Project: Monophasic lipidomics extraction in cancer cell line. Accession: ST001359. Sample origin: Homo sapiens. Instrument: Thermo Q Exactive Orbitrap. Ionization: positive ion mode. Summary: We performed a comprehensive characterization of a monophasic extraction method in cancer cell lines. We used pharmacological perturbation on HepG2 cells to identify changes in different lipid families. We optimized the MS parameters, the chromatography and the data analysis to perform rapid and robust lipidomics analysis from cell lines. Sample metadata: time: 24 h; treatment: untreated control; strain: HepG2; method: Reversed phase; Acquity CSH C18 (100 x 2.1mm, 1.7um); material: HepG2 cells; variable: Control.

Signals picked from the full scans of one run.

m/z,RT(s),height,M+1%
931.771,869,5.8e6,63
383.367,869,1.4e6,29
947.747,869,1.1e6,72
957.867,869,8.8e5,-
1025.718,869,8.7e5,76
1051.729,869,6.3e5,65
909.790,869,3.0e5,-
281.165,869,2.5e5,-
1145.676,869,2.5e5,-
912.873,870,2.2e6,64
366.264,870,1.9e6,27
919.772,870,1.9e6,68
886.860,870,1.7e6,59
999.978,870,9.7e5,75
968.862,870,8.9e5,61
973.959,870,6.9e5,69
987.975,870,6.1e5,-
380.279,870,5.3e5,-
718.651,870,4.6e5,-
935.744,870,4.5e5,-
1013.990,870,4.4e5,-
301.141,870,2.9e5,-
249.254,870,2.9e5,-
424.364,870,2.5e5,-
478.389,871,1.7e6,31
1048.924,871,1.4e6,62
983.804,871,1.3e6,55
692.634,871,1.1e6,-
381.351,871,9.1e5,-
492.405,871,5.1e5,-
269.099,871,4.9e5,-
1009.819,871,4.7e5,-
263.269,871,4.6e5,-
1074.944,871,4.1e5,-
1063.942,871,3.4e5,-
1025.918,871,2.4e5,-
860.846,872,8.1e5,49
923.745,873,3.3e6,-
744.665,873,3.3e6,41
975.904,873,2.7e6,-
884.767,873,6.2e5,-
603.453,874,1.0e6,-
877.486,875,4.9e6,62
885.790,875,2.4e6,56
903.530,875,2.2e6,-
833.761,875,2.0e6,70
851.858,876,4.5e6,-
549.488,876,1.6e6,23
859.776,877,4.4e6,70
883.764,877,3.1e6,-
575.503,877,1.4e6,-
850.856,877,5.1e6,-
855.743,877,4.6e6,57
897.730,877,4.3e6,72
877.096,877,2.2e6,-
851.442,877,1.8e6,59
972.839,877,1.6e6,89
904.535,877,1.3e6,-
877.040,877,1.1e6,-
925.752,877,6.9e5,-
578.448,877,4.1e5,-
966.848,878,2.0e6,77
770.682,878,1.9e6,73
894.843,878,1.9e6,66
871.715,878,1.7e6,56
629.550,879,6.6e5,-
837.774,879,4.3e5,-
909.777,880,2.2e6,-
924.747,880,1.9e6,-
984.896,880,1.1e6,60
354.285,880,1.1e6,-
993.867,880,6.9e5,-
949.891,881,4.5e6,30
1012.925,881,3.4e6,73
963.903,881,1.7e6,-
914.888,881,1.6e6,70
478.389,881,1.0e6,39
1027.730,881,7.9e5,-
1001.713,881,6.5e5,-
1030.879,881,4.9e5,65
601.518,881,2.4e5,-
908.863,882,2.8e6,59
1024.925,882,1.8e6,71
366.264,882,1.2e6,22
565.519,882,1.0e6,35
949.761,882,8.2e5,68
823.759,882,7.0e5,-
1005.866,882,6.9e5,-
975.978,882,6.4e5,71
263.269,882,3.9e5,-
409.382,882,3.8e5,-
380.279,882,3.6e5,-
492.405,882,3.4e5,-
977.924,882,3.4e5,-
901.878,882,3.1e5,-
249.253,882,2.6e5,-
933.788,883,5.4e6,-
1000.920,883,3.2e6,43
843.742,883,1.3e6,50
888.873,883,1.3e6,82
1038.942,883,7.1e5,74
886.736,883,6.4e5,48
1015.732,883,3.3e5,-
862.859,883,3.3e5,-
794.724,883,3.0e5,-
959.803,884,1.9e6,-
834.792,884,6.2e5,57
911.746,885,1.9e6,51
617.551,885,5.8e5,-
808.775,885,5.5e5,52
917.911,885,3.6e5,-
651.608,886,2.2e6,52
869.830,886,1.7e6,52
591.535,886,1.6e6,44
287.273,886,1.6e6,19
257.226,886,1.2e6,18
937.760,886,8.1e5,77
865.893,886,6.9e5,-
301.289,886,5.9e5,-
410.379,886,4.5e5,-
822.713,886,4.4e5,63
618.554,886,4.1e5,-
247.242,886,3.2e5,-
381.351,886,2.6e5,-
412.393,886,2.3e5,-
885.731,887,9.8e5,-
259.242,887,9.2e5,27
243.211,887,8.9e5,25
273.258,887,7.7e5,26
737.695,887,7.4e5,68
367.336,887,5.7e5,22
429.409,887,5.1e5,-
313.289,887,5.1e5,-
663.454,887,4.2e5,41
285.258,887,3.5e5,-
895.829,887,3.1e5,-
261.257,887,2.7e5,-
860.807,887,2.7e5,-
271.242,887,2.3e5,-
563.503,887,2.3e5,-
760.583,887,2.2e5,-
526.432,887,2.2e5,-
391.284,887,4.8e6,27
673.589,887,2.8e6,47
642.619,887,1.7e6,54
820.740,887,4.6e5,-
993.934,887,4.5e5,80
299.273,887,3.9e5,-
689.562,887,2.7e5,48
680.480,887,2.6e5,55
738.734,887,2.4e5,-
694.650,888,4.1e6,54
1032.895,888,2.7e6,83
960.812,888,1.3e6,-
985.819,888,1.0e6,51
975.780,888,3.3e5,51
1045.970,888,2.2e5,-
933.788,889,6.1e6,67
998.911,889,3.8e6,72
947.805,889,1.1e6,61
949.762,889,7.3e5,-
1011.834,889,6.2e5,65
1050.941,889,5.5e5,73
1076.959,889,4.2e5,90
699.605,889,3.4e5,-
1037.850,889,2.6e5,81
972.895,890,3.6e6,67
1012.926,890,2.1e6,74
857.757,890,1.0e6,52
1038.943,890,4.4e5,81
984.891,890,3.9e5,-
1122.000,890,2.1e5,-
1064.960,890,2.1e5,94
973.820,890,2.0e5,-
968.863,891,2.8e6,71
366.264,891,2.6e6,22
478.389,891,2.0e6,34
720.665,891,1.7e6,52
914.890,891,1.2e6,65
888.876,891,8.5e5,60
380.279,891,7.2e5,-
492.405,891,7.0e5,32
301.141,891,6.9e5,19
263.269,891,5.7e5,-
1001.992,891,4.5e5,68
1016.006,891,3.7e5,-
764.574,891,3.7e5,54
265.143,891,3.6e5,-
249.253,891,3.4e5,-
751.564,891,2.7e5,-
1004.732,891,2.6e5,-
413.266,891,2.3e5,-
746.682,892,1.4e6,54
1058.909,892,3.0e5,-
990.996,892,2.6e5,-
383.367,893,4.8e6,32
925.761,893,4.7e6,56
951.778,893,2.1e6,68
1029.744,893,1.4e6,69
600.608,893,5.3e5,-
994.882,893,5.3e5,80
945.857,894,5.2e6,-
631.565,894,2.7e6,37
971.873,894,1.3e6,-
887.806,894,9.9e5,-
931.585,894,4.2e5,-
603.535,895,2.7e6,45
861.793,895,1.4e6,-
888.808,895,1.3e6,-
1000.868,895,9.1e5,62
906.537,895,8.3e5,-
577.519,895,5.1e6,50
921.864,895,3.1e6,-
579.535,896,4.9e6,49
922.879,896,4.4e6,55
879.502,896,1.2e6,51
551.503,896,8.3e5,-
772.699,896,7.0e5,75
300.144,896,6.5e5,-
865.808,896,5.0e5,-
552.507,896,4.8e5,-
899.745,897,2.7e6,57
936.892,897,1.7e6,-
1040.956,897,7.5e5,-
1026.942,898,1.8e6,80
1003.729,898,9.6e5,68
959.874,898,2.7e6,-
846.755,898,4.5e5,-
1031.751,898,3.0e5,-
1149.708,898,2.9e5,71
824.767,898,2.5e5,59
931.929,898,2.3e5,-
798.712,899,3.3e6,61
1055.762,899,5.3e5,-
977.791,899,3.4e5,78
953.785,899,2.7e5,-
1066.974,899,2.0e5,-
961.819,899,1.9e6,74
987.835,899,6.5e5,74
1052.958,899,4.8e5,84
1081.777,899,2.3e5,-
916.903,900,7.4e5,61
1032.895,900,4.1e5,70
751.563,900,3.0e5,-
397.383,900,3.0e5,38
890.888,900,2.3e5,61
898.792,901,3.1e6,-
1008.895,901,3.0e6,78
871.774,901,9.6e5,71
937.899,901,9.0e5,32
1017.746,901,4.8e5,67
1004.008,901,4.6e5,78
1018.023,901,3.7e5,57
824.729,901,2.8e5,54
1078.974,901,2.3e5,79
411.399,902,4.7e5,30
1013.849,902,3.7e5,65
1137.707,902,2.1e5,-
482.406,902,2.0e5,-
949.820,903,2.0e6,73
1034.911,903,1.3e6,77
862.824,903,8.9e5,59
1043.762,903,6.1e5,61
1060.926,903,4.1e5,81
965.794,903,3.7e5,70
867.782,903,2.2e5,49
923.804,903,6.0e6,63
939.778,903,9.9e5,66
764.576,903,3.8e5,-
901.805,903,2.3e5,-
897.789,904,5.0e6,-
970.880,904,1.7e6,80
899.795,904,1.0e6,-
913.763,904,8.4e5,59
836.808,904,7.6e5,63
1039.866,904,2.1e5,-
750.560,905,5.5e5,-
975.838,906,2.8e5,71
382.866,906,1.1e6,-
600.802,906,4.1e5,-
881.759,906,4.1e5,64
262.907,907,7.9e5,-
502.825,907,3.7e5,-
622.784,907,2.7e5,-
474.826,907,2.4e5,-
996.896,907,4.2e5,78
424.364,907,2.6e5,-
480.843,907,2.5e5,-
360.884,907,2.4e5,-
696.666,908,2.9e6,51
701.622,908,5.2e5,51
916.907,908,3.3e5,69
315.232,908,2.1e5,-
722.681,909,9.9e5,51
1047.983,909,6.3e5,75
670.650,909,7.7e5,57
386.378,909,6.7e5,29
269.100,909,5.8e5,25
700.628,909,2.0e5,-
1083.792,910,6.0e5,65
753.652,910,3.0e5,48
1021.964,910,2.8e5,52
794.723,910,2.3e5,46
438.380,910,2.3e5,-
520.510,910,2.1e5,-
1042.973,911,2.8e6,76
748.697,911,2.8e6,64
953.793,911,2.0e6,68
975.914,911,1.5e6,-
1057.777,911,1.4e6,59
979.807,911,9.4e5,72
989.852,911,8.6e5,71
1177.738,911,4.4e5,64
338.342,911,4.1e5,22
1068.986,911,3.4e5,-
663.455,911,2.0e5,-
1054.972,911,7.4e5,83
605.551,911,5.3e5,53
633.582,911,4.6e5,50
659.597,911,3.0e5,47
760.585,911,2.5e5,-
990.942,913,4.8e6,70
1031.762,913,9.9e5,62
479.394,913,7.6e5,-
774.712,913,6.6e5,67
607.567,913,2.9e5,56
579.535,913,2.3e5,47
923.879,913,2.1e5,-
950.909,913,1.9e6,65
927.778,913,1.6e6,75
1010.911,913,1.5e6,78
885.789,913,1.4e6,59
964.924,913,8.0e5,60
1151.723,913,3.2e5,70
1069.992,913,2.2e5,-
1129.737,913,2.1e5,47
765.579,913,2.0e5,-
901.763,914,2.5e5,58
800.728,915,8.4e5,60
1037.929,915,2.4e5,49
1015.867,915,2.1e5,64
474.826,916,2.4e5,-
920.867,917,2.6e6,63
826.745,917,5.0e5,64
383.368,917,3.5e5,30
894.851,918,9.6e5,63
899.805,918,2.4e5,-
972.897,918,3.4e6,72
977.853,918,8.3e5,69
946.882,919,5.7e6,68
951.837,919,1.4e6,68
998.913,919,3.0e5,97
967.811,919,2.5e5,77
925.822,920,6.6e5,67
864.841,921,3.7e5,62
1007.841,925,6.1e5,74
1017.883,925,2.7e5,76
991.867,926,3.4e6,69
1056.990,926,2.9e6,75
1012.927,926,1.7e6,94
1071.006,926,1.3e6,77
1002.943,926,7.9e5,63
1028.960,926,4.7e5,75
1111.827,926,3.1e5,65
1083.006,926,2.5e5,79
965.852,927,5.1e6,69
1030.975,927,5.0e6,73
1044.990,927,2.3e6,75
981.826,927,9.0e5,71
1085.810,927,4.5e5,68
750.713,927,4.6e5,53
724.697,927,3.9e5,47
369.352,928,3.5e6,29
939.837,928,2.2e6,67
955.810,928,4.2e5,61
1004.959,928,2.0e6,69
908.866,928,1.5e6,57
1018.974,928,9.5e5,73
913.821,928,3.1e5,71
977.929,928,2.4e5,-
978.943,929,3.9e5,67
776.729,929,2.3e5,70
952.885,930,3.2e5,70
1000.929,933,1.1e6,77
1005.883,933,3.0e5,69
974.913,933,2.0e6,71
979.868,934,5.3e5,69
922.881,934,2.6e5,54
948.899,936,1.2e6,59
953.854,936,3.0e5,72
649.594,936,2.7e5,46
918.888,936,2.0e5,76
962.951,936,2.4e5,74
892.872,936,6.2e5,64
897.826,936,3.0e5,71
922.865,937,2.7e5,-
1099.039,939,2.5e5,78
1014.945,939,2.6e6,75
1019.900,939,7.1e5,75
1085.023,939,6.0e5,78
